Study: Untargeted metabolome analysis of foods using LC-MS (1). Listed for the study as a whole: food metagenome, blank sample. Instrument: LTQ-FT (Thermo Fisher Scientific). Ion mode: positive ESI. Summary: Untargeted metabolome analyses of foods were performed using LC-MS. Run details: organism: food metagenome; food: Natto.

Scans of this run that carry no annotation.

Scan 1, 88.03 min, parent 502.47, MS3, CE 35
443.2385 (100)

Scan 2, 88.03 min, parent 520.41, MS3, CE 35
184.0714 (10)
502.5165 (100)

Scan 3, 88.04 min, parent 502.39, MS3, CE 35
191.2755 (6)
290.2268 (5)
319.3314 (10)
443.2885 (100)
444.0469 (11)

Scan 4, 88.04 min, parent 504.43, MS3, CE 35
319.3449 (4)
417.4182 (4)
444.8372 (57)
445.5025 (100)

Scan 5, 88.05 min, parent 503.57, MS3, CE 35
263.5629 (6)
444.3937 (31)
445.4051 (100)

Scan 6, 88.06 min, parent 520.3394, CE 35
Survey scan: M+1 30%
184.0137 (17)
502.4486 (100)

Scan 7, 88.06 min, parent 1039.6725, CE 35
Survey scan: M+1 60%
502.3976 (32)
503.4139 (14)
520.3912 (100)
521.4483 (28)
534.4526 (8)
623.3549 (9)
624.4631 (4)

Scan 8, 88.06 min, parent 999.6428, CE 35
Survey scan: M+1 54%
282.8891 (100)
491.7068 (14)
523.4827 (96)
527.4718 (22)
577.4875 (51)
917.4929 (60)
938.2684 (61)
981.7198 (33)

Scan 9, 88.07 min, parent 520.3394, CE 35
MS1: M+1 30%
183.9845 (12)
185.0248 (6)
503.4578 (100)
504.4122 (52)

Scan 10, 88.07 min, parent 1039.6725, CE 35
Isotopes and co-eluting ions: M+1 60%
502.4145 (28)
503.3817 (32)
504.4649 (6)
520.3824 (77)
521.3834 (100)
522.4688 (21)
534.3265 (6)
535.4723 (7)
623.2439 (7)
624.3138 (12)

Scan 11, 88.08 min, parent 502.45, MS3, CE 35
443.2937 (100)

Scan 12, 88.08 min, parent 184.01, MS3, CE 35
59.9649 (9)
85.9723 (100)
104.0778 (6)
124.9227 (46)
166.1548 (5)

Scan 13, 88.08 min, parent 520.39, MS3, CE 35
184.1595 (18)
502.4771 (100)

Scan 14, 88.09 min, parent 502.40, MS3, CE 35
162.8992 (9)
180.8547 (6)
319.3174 (4)
443.3224 (100)
444.3484 (13)

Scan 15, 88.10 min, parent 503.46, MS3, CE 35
444.3136 (26)
445.4001 (100)

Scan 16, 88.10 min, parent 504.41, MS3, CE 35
444.4881 (34)
445.3647 (100)

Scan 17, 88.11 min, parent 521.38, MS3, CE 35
184.1758 (4)
282.0048 (6)
503.5467 (100)

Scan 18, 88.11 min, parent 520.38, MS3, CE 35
184.0339 (13)
502.5148 (100)

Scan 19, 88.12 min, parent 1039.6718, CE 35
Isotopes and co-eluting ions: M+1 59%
502.4339 (34)
503.5550 (12)
520.3878 (100)
521.4114 (29)
534.5118 (6)
623.3356 (11)

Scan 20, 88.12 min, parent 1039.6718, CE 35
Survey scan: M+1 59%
502.4083 (30)
503.4435 (34)
520.3815 (90)
521.3913 (100)
522.4677 (21)
534.3784 (8)
535.3911 (8)
623.3352 (7)
624.4149 (14)
981.7620 (5)

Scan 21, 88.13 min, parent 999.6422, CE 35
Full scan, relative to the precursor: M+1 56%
496.3634 (100)
506.2500 (34)
520.5540 (26)
624.8685 (18)
679.3682 (92)
734.7062 (39)
894.7727 (42)
905.8134 (52)
959.6321 (43)
963.8409 (97)
982.8163 (100)

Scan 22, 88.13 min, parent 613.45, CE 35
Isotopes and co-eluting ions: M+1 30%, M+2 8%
398.3009 (9)
426.2161 (100)
443.3228 (12)

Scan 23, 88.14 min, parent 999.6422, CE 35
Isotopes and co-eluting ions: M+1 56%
464.2560 (11)
482.3364 (43)
496.4559 (6)
502.5473 (25)
520.3250 (100)
554.4830 (4)
558.2853 (9)
585.4606 (6)
692.4725 (10)
935.9851 (10)
965.0984 (8)
983.5046 (8)

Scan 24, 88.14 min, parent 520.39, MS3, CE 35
184.0801 (15)
502.4346 (100)

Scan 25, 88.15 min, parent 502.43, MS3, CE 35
443.3213 (100)
444.3881 (8)

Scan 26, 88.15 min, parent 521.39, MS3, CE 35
184.0541 (15)
503.4965 (100)

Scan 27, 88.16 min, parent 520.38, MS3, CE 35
184.0316 (10)
502.4798 (100)

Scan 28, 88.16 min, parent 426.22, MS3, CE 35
327.1941 (5)
398.2380 (100)

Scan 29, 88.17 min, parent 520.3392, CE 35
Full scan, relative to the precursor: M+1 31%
184.0104 (18)
502.4219 (100)
503.4214 (42)

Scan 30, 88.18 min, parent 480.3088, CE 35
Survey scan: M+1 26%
339.3705 (51)
419.1229 (6)
462.3138 (100)

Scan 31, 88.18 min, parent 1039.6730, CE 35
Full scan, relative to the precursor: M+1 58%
502.4892 (33)
503.4871 (30)
504.4536 (5)
520.4145 (92)
521.3903 (100)
522.4437 (16)
534.4533 (8)
535.4423 (11)
623.3718 (9)
624.3676 (12)
981.5996 (5)

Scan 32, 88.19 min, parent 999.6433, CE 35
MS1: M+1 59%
413.3908 (22)
419.2925 (9)
591.6389 (63)
692.5676 (48)
725.6240 (26)
827.6766 (26)
965.1182 (46)
970.4091 (100)
981.8682 (82)
982.6184 (32)

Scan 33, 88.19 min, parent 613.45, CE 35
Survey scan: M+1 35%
398.0300 (8)
426.2753 (100)
443.1371 (9)

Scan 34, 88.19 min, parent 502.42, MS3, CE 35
443.3505 (100)
444.3141 (15)

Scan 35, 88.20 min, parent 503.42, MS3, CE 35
443.2562 (16)
444.2946 (100)

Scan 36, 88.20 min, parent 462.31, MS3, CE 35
265.2720 (17)
308.3506 (12)
419.2083 (100)
444.3908 (8)

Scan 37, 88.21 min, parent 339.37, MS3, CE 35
97.0675 (5)
105.0649 (7)
107.0918 (10)
108.9365 (26)
110.8981 (6)
120.9803 (55)
122.9924 (9)
125.0533 (8)
135.1041 (28)
137.0092 (9)
149.0728 (27)
150.9817 (12)
163.0331 (12)
165.3128 (7)
168.7631 (7)
173.1475 (8)
175.0161 (4)
179.2041 (8)
191.0873 (14)
194.9898 (4)
245.4247 (5)
247.1859 (41)
265.2976 (100)
303.2934 (10)
321.4229 (18)

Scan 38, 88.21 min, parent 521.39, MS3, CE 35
184.0107 (12)
503.4219 (100)

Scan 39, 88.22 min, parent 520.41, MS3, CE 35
184.0669 (12)
502.5319 (100)

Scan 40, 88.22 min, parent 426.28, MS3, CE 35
398.3659 (100)

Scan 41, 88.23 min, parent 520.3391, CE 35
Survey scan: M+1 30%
184.0429 (19)
502.4485 (100)
503.4268 (39)

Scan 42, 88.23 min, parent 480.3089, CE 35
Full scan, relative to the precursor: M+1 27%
339.4101 (51)
419.2965 (7)
462.2163 (100)

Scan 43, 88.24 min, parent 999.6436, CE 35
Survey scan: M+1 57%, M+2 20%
449.3136 (14)
457.0823 (37)
496.7156 (17)
509.8732 (100)
520.5479 (16)
739.5765 (22)
816.7826 (38)
832.8186 (50)
885.7483 (61)
940.9585 (24)
982.2346 (75)

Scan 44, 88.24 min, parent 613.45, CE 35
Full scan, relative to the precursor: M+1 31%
398.2440 (7)
426.2458 (100)
443.2213 (7)

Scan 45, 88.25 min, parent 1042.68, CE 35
502.4916 (22)
503.4935 (42)
504.6093 (43)
505.6883 (8)
520.2733 (49)
521.4402 (100)
522.3762 (87)
523.5001 (48)
536.1445 (6)
537.4517 (4)
624.6753 (8)
625.4268 (6)
626.5067 (14)
701.6727 (7)
713.0137 (4)
790.5071 (6)
942.3651 (6)

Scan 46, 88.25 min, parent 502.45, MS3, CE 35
443.2886 (100)
444.3047 (14)

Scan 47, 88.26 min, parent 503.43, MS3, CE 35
443.4699 (18)
444.4125 (100)

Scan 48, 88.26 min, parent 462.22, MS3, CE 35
265.2443 (24)
308.4293 (17)
339.2650 (4)
418.5862 (6)
419.2325 (100)
444.3579 (4)

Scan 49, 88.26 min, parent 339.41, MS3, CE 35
96.9839 (4)
105.1434 (4)
110.9626 (5)
120.9277 (43)
122.9718 (7)
130.9333 (7)
133.1457 (18)
134.9938 (35)
137.0968 (17)
141.1787 (5)
149.1141 (22)
157.0834 (7)
161.1653 (6)
163.1374 (18)
180.9448 (6)
187.3225 (6)
191.3690 (5)
195.4214 (14)
201.2527 (16)
205.3835 (18)
209.3620 (8)
237.1473 (7)
244.9729 (12)
247.2159 (34)
265.3717 (100)
321.4802 (14)

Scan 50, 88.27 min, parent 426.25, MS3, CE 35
327.2293 (7)
398.2562 (100)

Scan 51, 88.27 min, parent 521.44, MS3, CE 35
184.1451 (22)
503.4070 (100)
